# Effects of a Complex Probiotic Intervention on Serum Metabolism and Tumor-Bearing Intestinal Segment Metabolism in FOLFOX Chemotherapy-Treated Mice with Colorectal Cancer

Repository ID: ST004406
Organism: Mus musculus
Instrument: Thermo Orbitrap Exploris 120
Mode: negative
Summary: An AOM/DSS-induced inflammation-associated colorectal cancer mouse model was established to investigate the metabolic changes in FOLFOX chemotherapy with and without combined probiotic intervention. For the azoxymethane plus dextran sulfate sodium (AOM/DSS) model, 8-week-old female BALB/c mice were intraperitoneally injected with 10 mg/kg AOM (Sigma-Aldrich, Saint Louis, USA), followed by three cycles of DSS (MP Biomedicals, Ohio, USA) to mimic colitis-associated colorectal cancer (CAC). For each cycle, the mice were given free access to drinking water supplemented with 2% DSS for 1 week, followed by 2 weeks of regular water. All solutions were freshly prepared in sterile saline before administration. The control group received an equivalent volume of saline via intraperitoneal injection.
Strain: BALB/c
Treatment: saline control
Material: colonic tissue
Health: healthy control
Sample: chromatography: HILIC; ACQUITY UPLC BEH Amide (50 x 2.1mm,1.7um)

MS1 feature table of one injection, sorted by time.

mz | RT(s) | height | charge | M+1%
222.097 | 142 | 1.1e6 | 1 | 8
206.045 | 142 | 8.4e5 | 1 | 11
236.078 | 142 | 4.1e5 | - | -
258.074 | 142 | 3.5e5 | - | -
299.073 | 142 | 1.7e5 | - | -
134.047 | 143 | 4.4e5 | - | -
294.994 | 144 | 6.8e5 | 1 | 7
188.082 | 144 | 4.7e5 | 1 | 11
251.014 | 144 | 3.2e5 | - | -
229.032 | 144 | 3.0e5 | - | -
253.092 | 144 | 1.6e5 | - | -
183.015 | 145 | 9.0e5 | - | -
143.991 | 145 | 4.9e5 | - | -
310.968 | 145 | 2.7e5 | - | -
292.019 | 145 | 2.3e5 | - | -
546.280 | 145 | 2.0e5 | - | -
609.276 | 145 | 1.5e5 | - | -
219.977 | 145 | 7.8e5 | - | -
203.999 | 145 | 4.3e5 | - | -
283.028 | 145 | 3.6e5 | 1 | 19
236.991 | 145 | 2.2e5 | - | -
365.030 | 145 | 1.5e5 | - | -
383.981 | 145 | 1.3e5 | - | -
299.005 | 146 | 3.7e5 | - | -
286.002 | 146 | 2.2e5 | - | -
381.006 | 146 | 2.1e5 | - | -
301.979 | 146 | 1.9e5 | - | -
368.005 | 146 | 1.6e5 | - | -
359.013 | 146 | 1.5e5 | - | -
508.303 | 147 | 3.9e5 | - | -
99.006 | 147 | 2.7e5 | - | -
272.061 | 147 | 4.7e5 | - | -
201.087 | 147 | 3.0e5 | - | -
496.266 | 147 | 1.4e5 | - | -
246.074 | 148 | 1.4e6 | 1 | 10
306.082 | 148 | 9.5e5 | 1 | 22
262.048 | 148 | 7.3e5 | - | -
322.060 | 148 | 7.2e5 | - | -
249.048 | 148 | 5.3e5 | - | -
404.061 | 148 | 3.2e5 | - | -
597.302 | 148 | 3.1e5 | - | -
201.124 | 148 | 2.9e5 | - | -
388.085 | 148 | 2.7e5 | - | -
309.057 | 148 | 2.6e5 | - | -
349.099 | 148 | 2.6e5 | - | -
327.217 | 148 | 1.9e5 | - | -
325.034 | 148 | 1.7e5 | - | -
265.022 | 148 | 1.6e5 | - | -
147.044 | 149 | 8.3e5 | - | -
367.060 | 149 | 8.0e5 | - | -
383.034 | 149 | 5.0e5 | - | -
146.045 | 149 | 4.3e5 | - | -
586.341 | 149 | 3.5e5 | - | -
469.143 | 149 | 3.0e5 | - | -
482.287 | 149 | 3.0e5 | - | -
462.061 | 149 | 2.6e5 | - | -
351.131 | 149 | 2.6e5 | - | -
204.063 | 149 | 2.1e5 | - | -
318.060 | 149 | 1.9e5 | - | -
446.090 | 149 | 1.9e5 | - | -
465.037 | 149 | 1.5e5 | - | -
449.063 | 149 | 1.5e5 | - | -
427.117 | 149 | 1.4e5 | - | -
628.169 | 149 | 1.5e6 | 1 | 23
364.086 | 149 | 1.2e6 | 1 | 12
571.287 | 149 | 8.1e5 | - | -
380.060 | 149 | 6.7e5 | - | -
565.174 | 149 | 5.7e5 | - | -
601.150 | 149 | 5.5e5 | - | -
665.326 | 149 | 3.8e5 | - | -
493.107 | 149 | 2.9e5 | - | -
248.972 | 149 | 1.5e5 | - | -
160.061 | 150 | 1.7e6 | 1 | 7
581.307 | 150 | 9.1e5 | - | -
199.037 | 150 | 6.5e5 | - | -
458.067 | 150 | 4.4e5 | - | -
719.177 | 150 | 4.0e5 | - | -
259.012 | 150 | 3.5e5 | - | -
402.042 | 150 | 3.0e5 | - | -
474.042 | 150 | 2.2e5 | - | -
172.061 | 150 | 1.6e5 | - | -
419.255 | 150 | 1.6e5 | - | -
145.014 | 150 | 1.6e5 | - | -
103.040 | 151 | 1.4e6 | - | -
206.045 | 151 | 1.4e6 | 1 | 12
217.118 | 151 | 1.1e6 | 1 | 13
258.054 | 151 | 8.7e5 | 1 | 10
321.050 | 151 | 6.8e5 | - | -
416.094 | 151 | 6.3e5 | 1 | 17
459.057 | 151 | 5.8e5 | - | -
267.025 | 151 | 5.7e5 | 1 | 16
289.078 | 151 | 5.7e5 | - | -
473.116 | 151 | 4.7e5 | - | -
272.033 | 151 | 4.6e5 | - | -
292.129 | 151 | 4.1e5 | - | -
427.068 | 151 | 3.2e5 | - | -
252.920 | 151 | 3.2e5 | - | -
195.044 | 151 | 3.0e5 | - | -
612.071 | 151 | 2.8e5 | - | -
429.061 | 151 | 2.3e5 | - | -
120.969 | 151 | 2.2e5 | - | -
491.089 | 151 | 2.1e5 | - | -
309.941 | 151 | 2.0e5 | - | -
180.077 | 151 | 2.0e5 | - | -
441.090 | 151 | 2.0e5 | - | -
240.046 | 151 | 1.8e5 | - | -
317.147 | 151 | 1.7e5 | - | -
85.029 | 151 | 1.6e5 | - | -
335.028 | 151 | 1.6e5 | - | -
415.053 | 151 | 1.6e5 | - | -
286.049 | 151 | 1.5e5 | - | -
155.046 | 151 | 1.5e5 | - | -
488.089 | 151 | 1.5e5 | - | -
432.090 | 151 | 1.4e5 | - | -
328.979 | 151 | 1.9e6 | - | -
237.972 | 151 | 1.7e6 | - | -
273.065 | 151 | 1.6e6 | 1 | 12
187.108 | 151 | 1.4e6 | - | -
305.055 | 151 | 1.2e6 | 1 | 21
368.050 | 151 | 1.2e6 | - | -
344.953 | 151 | 1.1e6 | - | -
224.067 | 151 | 1.0e6 | 1 | 10
234.998 | 151 | 8.9e5 | - | -
280.235 | 151 | 8.7e5 | - | -
293.175 | 151 | 8.7e5 | 1 | 20
272.098 | 151 | 8.6e5 | - | -
226.082 | 151 | 7.5e5 | - | -
318.112 | 151 | 7.2e5 | - | -
253.946 | 151 | 7.1e5 | - | -
345.021 | 151 | 7.0e5 | - | -
306.998 | 151 | 6.8e5 | - | -
381.107 | 151 | 6.3e5 | - | -
393.239 | 151 | 5.9e5 | 1 | 18
275.033 | 151 | 5.8e5 | - | -
266.041 | 151 | 5.5e5 | - | -
228.063 | 151 | 4.6e5 | - | -
221.092 | 151 | 4.3e5 | - | -
261.054 | 151 | 4.2e5 | - | -
308.054 | 151 | 3.8e5 | - | -
215.108 | 151 | 3.7e5 | - | -
227.066 | 151 | 3.7e5 | - | -
401.202 | 151 | 3.6e5 | - | -
379.066 | 151 | 3.5e5 | - | -
269.040 | 151 | 3.4e5 | - | -
374.084 | 151 | 3.3e5 | - | -
386.001 | 151 | 3.2e5 | - | -
167.020 | 151 | 3.0e5 | - | -
250.972 | 151 | 3.0e5 | - | -
371.050 | 151 | 2.9e5 | - | -
175.097 | 151 | 2.6e5 | - | -
174.977 | 151 | 2.5e5 | - | -
413.957 | 151 | 2.5e5 | - | -
429.931 | 151 | 2.5e5 | - | -
520.938 | 151 | 2.5e5 | - | -
291.094 | 151 | 2.2e5 | - | -
299.137 | 151 | 2.2e5 | - | -
213.051 | 151 | 2.2e5 | - | -
294.039 | 151 | 2.1e5 | - | -
310.984 | 151 | 2.1e5 | - | -
306.071 | 151 | 2.1e5 | - | -
343.171 | 151 | 2.1e5 | - | -
131.084 | 151 | 2.0e5 | - | -
401.975 | 151 | 1.9e5 | - | -
194.045 | 151 | 1.7e5 | - | -
485.090 | 151 | 1.7e5 | - | -
161.008 | 151 | 1.7e5 | - | -
288.059 | 151 | 1.7e5 | - | -
426.956 | 151 | 1.7e5 | - | -
150.979 | 151 | 1.6e5 | - | -
212.067 | 151 | 1.6e5 | - | -
410.983 | 151 | 1.5e5 | - | -
276.065 | 151 | 1.4e5 | - | -
231.082 | 151 | 1.4e5 | - | -
375.068 | 151 | 1.4e5 | - | -
301.059 | 151 | 1.4e5 | - | -
267.232 | 151 | 1.4e5 | - | -
210.954 | 151 | 1.3e5 | - | -
372.105 | 152 | 1.1e6 | - | -
234.986 | 152 | 3.6e5 | - | -
321.079 | 152 | 3.5e5 | - | -
275.117 | 152 | 2.6e5 | - | -
429.126 | 152 | 2.5e5 | - | -
250.963 | 152 | 2.0e5 | - | -
205.065 | 152 | 1.8e5 | - | -
158.048 | 152 | 1.8e5 | - | -
242.077 | 152 | 1.4e5 | - | -
317.001 | 152 | 1.3e5 | - | -
322.076 | 153 | 1.2e6 | - | -
254.079 | 153 | 3.9e5 | - | -
397.100 | 153 | 2.4e5 | - | -
370.077 | 153 | 1.8e5 | - | -
256.058 | 153 | 5.8e5 | - | -
303.080 | 153 | 3.9e5 | - | -
300.105 | 153 | 3.7e5 | - | -
410.129 | 153 | 1.9e5 | - | -
354.101 | 153 | 1.7e5 | - | -
253.216 | 154 | 1.4e6 | - | -
285.093 | 154 | 2.7e5 | - | -
392.118 | 154 | 2.4e5 | - | -
162.022 | 154 | 2.0e5 | - | -
385.160 | 155 | 7.2e5 | - | -
144.030 | 155 | 6.5e5 | - | -
103.003 | 155 | 6.0e5 | - | -
278.113 | 155 | 5.5e5 | - | -
126.019 | 155 | 3.1e5 | - | -
102.056 | 155 | 2.7e5 | - | -
427.170 | 155 | 2.1e5 | - | -
208.001 | 155 | 1.9e5 | - | -
247.165 | 155 | 1.5e5 | - | -
268.021 | 155 | 1.5e5 | - | -
281.013 | 155 | 1.5e5 | - | -
344.133 | 155 | 7.2e5 | - | -
133.050 | 155 | 2.2e5 | - | -
135.980 | 155 | 1.6e5 | - | -
354.194 | 155 | 1.5e5 | - | -
235.075 | 155 | 1.3e5 | - | -
87.020 | 156 | 1.8e6 | 1 | 2
155.020 | 156 | 1.5e6 | 1 | 5
244.082 | 156 | 1.0e6 | 1 | 12
119.034 | 156 | 6.9e5 | - | -
327.191 | 156 | 6.3e5 | 1 | 13
75.008 | 156 | 5.9e5 | - | -
284.266 | 156 | 5.6e5 | - | -
296.226 | 156 | 4.3e5 | - | -
330.166 | 156 | 3.3e5 | 1 | 12
278.087 | 156 | 3.0e5 | - | -
353.191 | 156 | 1.9e5 | - | -
313.168 | 156 | 1.7e5 | - | -
159.029 | 156 | 1.3e5 | - | -
310.149 | 157 | 1.7e6 | 1 | 15
188.082 | 157 | 1.6e6 | 1 | 8
179.055 | 157 | 1.5e6 | 1 | 7
296.181 | 157 | 1.5e6 | 1 | 9
208.118 | 157 | 1.1e6 | 1 | 8
262.092 | 157 | 8.3e5 | 1 | 11
225.108 | 157 | 8.0e5 | 1 | 9
351.176 | 157 | 5.9e5 | 1 | 14
323.217 | 157 | 5.5e5 | - | -
99.008 | 157 | 5.0e5 | - | -
393.186 | 157 | 4.7e5 | 1 | 18
398.264 | 157 | 4.6e5 | - | -
548.374 | 157 | 4.1e5 | 1 | 31
421.271 | 157 | 4.1e5 | 1 | 22
308.134 | 157 | 3.7e5 | - | -
190.035 | 157 | 3.4e5 | - | -
177.040 | 157 | 2.9e5 | - | -
367.299 | 157 | 2.8e5 | - | -
304.103 | 157 | 2.5e5 | - | -
252.144 | 157 | 2.5e5 | - | -
321.129 | 157 | 2.3e5 | - | -
226.074 | 157 | 2.3e5 | - | -
227.139 | 157 | 1.9e5 | - | -
268.121 | 157 | 1.9e5 | - | -
292.150 | 157 | 1.8e5 | - | -
322.113 | 157 | 1.8e5 | - | -
166.061 | 157 | 1.7e5 | - | -
251.124 | 157 | 1.6e5 | - | -
551.349 | 157 | 1.6e5 | - | -
279.192 | 157 | 1.5e5 | - | -
488.353 | 157 | 1.5e5 | - | -
385.254 | 157 | 1.5e5 | - | -
212.089 | 157 | 1.2e6 | 1 | 9
154.036 | 157 | 1.0e6 | 1 | 4
337.043 | 157 | 8.8e5 | 1 | 10
323.117 | 157 | 4.4e5 | - | -
304.095 | 157 | 4.3e5 | - | -
209.066 | 157 | 2.9e5 | - | -
130.093 | 157 | 2.8e5 | - | -
283.163 | 157 | 2.5e5 | - | -
198.089 | 157 | 1.9e5 | - | -
215.065 | 157 | 1.8e5 | - | -
183.028 | 157 | 1.6e5 | - | -
304.150 | 157 | 1.4e5 | - | -
137.024 | 157 | 1.3e5 | - | -
181.047 | 158 | 1.6e6 | 1 | 6
139.026 | 158 | 8.5e5 | - | -
288.075 | 158 | 7.0e5 | - | -
116.035 | 158 | 6.1e5 | - | -
307.263 | 158 | 2.7e5 | - | -
176.056 | 158 | 1.7e5 | - | -
273.100 | 158 | 1.6e5 | - | -
395.255 | 159 | 3.0e5 | 1 | 23
102.019 | 159 | 2.9e5 | - | -
272.124 | 159 | 2.5e5 | - | -
348.126 | 159 | 2.4e5 | - | -
138.041 | 159 | 2.1e5 | - | -
96.020 | 159 | 1.6e5 | - | -
264.034 | 159 | 1.3e5 | - | -
305.016 | 159 | 3.7e5 | - | -
252.062 | 159 | 3.0e5 | - | -
142.050 | 159 | 2.8e5 | - | -
229.144 | 159 | 1.5e5 | - | -
228.083 | 160 | 9.7e5 | - | -
283.077 | 160 | 4.0e5 | - | -
192.017 | 160 | 1.6e5 | - | -
301.129 | 160 | 1.6e5 | - | -
370.077 | 160 | 1.5e5 | - | -
156.052 | 160 | 1.5e5 | - | -
143.991 | 161 | 5.4e5 | - | -
99.006 | 161 | 2.4e5 | - | -
220.995 | 161 | 1.7e5 | - | -
314.979 | 161 | 1.4e5 | - | -
156.990 | 161 | 1.7e6 | 1 | 5
130.050 | 161 | 3.7e5 | - | -
277.216 | 161 | 2.1e5 | - | -
223.019 | 161 | 1.8e5 | - | -
181.071 | 162 | 1.4e6 | 1 | 7
237.087 | 162 | 1.1e6 | - | -
272.061 | 162 | 4.3e5 | - | -
309.279 | 162 | 2.7e5 | - | -
162.939 | 162 | 2.5e5 | - | -
299.072 | 162 | 2.0e5 | - | -
267.008 | 162 | 1.9e5 | - | -
217.047 | 162 | 1.6e5 | - | -
314.138 | 162 | 1.3e5 | - | -
233.020 | 163 | 7.8e5 | - | -
244.043 | 163 | 5.4e5 | - | -
330.121 | 163 | 2.8e5 | - | -
369.119 | 163 | 2.4e5 | - | -
319.076 | 163 | 2.0e5 | - | -
258.054 | 163 | 1.8e5 | - | -
298.069 | 163 | 1.6e5 | - | -
228.993 | 163 | 1.6e5 | - | -
404.008 | 163 | 1.4e5 | - | -
311.163 | 163 | 1.4e5 | - | -
290.054 | 163 | 1.5e6 | 1 | 18
328.106 | 163 | 1.2e6 | 1 | 14
306.032 | 163 | 1.1e6 | 1 | 9
236.004 | 163 | 1.1e6 | 1 | 7
230.046 | 163 | 1.1e6 | 1 | 9
388.034 | 163 | 5.2e5 | 1 | 12
226.996 | 163 | 5.0e5 | - | -
372.057 | 163 | 4.9e5 | 1 | 23
253.030 | 163 | 4.4e5 | 1 | 13
246.020 | 163 | 3.5e5 | - | -
442.073 | 163 | 3.1e5 | - | -
293.029 | 163 | 2.8e5 | - | -
259.012 | 163 | 2.5e5 | - | -
309.006 | 163 | 2.2e5 | - | -
379.083 | 163 | 2.0e5 | - | -
284.061 | 163 | 1.7e5 | - | -
391.008 | 163 | 1.7e5 | - | -
448.043 | 163 | 1.5e5 | - | -
375.031 | 163 | 1.5e5 | - | -
343.098 | 163 | 1.5e5 | - | -
445.047 | 163 | 1.4e5 | - | -
458.047 | 163 | 1.3e5 | - | -
341.082 | 164 | 8.7e5 | 1 | 12
215.032 | 164 | 7.3e5 | 1 | 7
239.076 | 164 | 4.3e5 | 1 | 10
308.054 | 164 | 4.2e5 | - | -
113.024 | 164 | 2.8e5 | - | -
227.066 | 164 | 2.6e5 | - | -
88.004 | 164 | 2.2e5 | - | -
470.035 | 164 | 1.7e5 | - | -
143.034 | 164 | 1.6e5 | - | -
157.025 | 164 | 1.6e5 | - | -
295.978 | 164 | 1.6e5 | - | -
336.061 | 164 | 1.4e5 | - | -
219.977 | 165 | 9.8e5 | - | -
244.066 | 165 | 7.6e5 | 1 | 6
283.027 | 165 | 7.1e5 | - | -
299.005 | 165 | 6.8e5 | - | -
173.092 | 165 | 5.4e5 | - | -
258.145 | 165 | 5.4e5 | - | -
203.999 | 165 | 5.0e5 | 1 | 15
309.111 | 165 | 2.9e5 | - | -
381.006 | 165 | 2.8e5 | - | -
222.951 | 165 | 2.6e5 | - | -
235.973 | 165 | 2.2e5 | - | -
234.975 | 165 | 2.1e5 | - | -
301.979 | 165 | 2.0e5 | - | -
396.981 | 165 | 1.7e5 | - | -
179.022 | 165 | 1.7e5 | - | -
286.002 | 165 | 1.6e5 | - | -
361.988 | 165 | 1.6e5 | - | -
179.107 | 165 | 1.4e5 | - | -
206.974 | 165 | 1.4e5 | - | -
359.013 | 165 | 5.6e5 | 1 | 20
187.108 | 165 | 4.5e5 | - | -
174.992 | 165 | 3.0e5 | - | -
343.036 | 165 | 2.6e5 | - | -
365.030 | 165 | 2.4e5 | - | -
374.991 | 165 | 2.2e5 | - | -
441.015 | 165 | 1.7e5 | - | -
116.928 | 165 | 1.7e5 | - | -
208.984 | 166 | 1.8e6 | - | -
302.072 | 166 | 1.3e6 | 1 | 9
167.020 | 166 | 3.3e5 | - | -
137.035 | 166 | 3.1e5 | - | -
203.103 | 166 | 2.9e5 | - | -
209.948 | 166 | 2.6e5 | - | -
410.155 | 166 | 2.1e5 | - | -
331.263 | 167 | 5.4e5 | 1 | 24
272.999 | 167 | 4.6e5 | - | -
387.106 | 167 | 3.5e5 | - | -
403.101 | 167 | 1.9e5 | - | -
242.077 | 167 | 1.3e5 | - | -
433.068 | 167 | 5.6e5 | - | -
306.085 | 167 | 2.0e5 | - | -
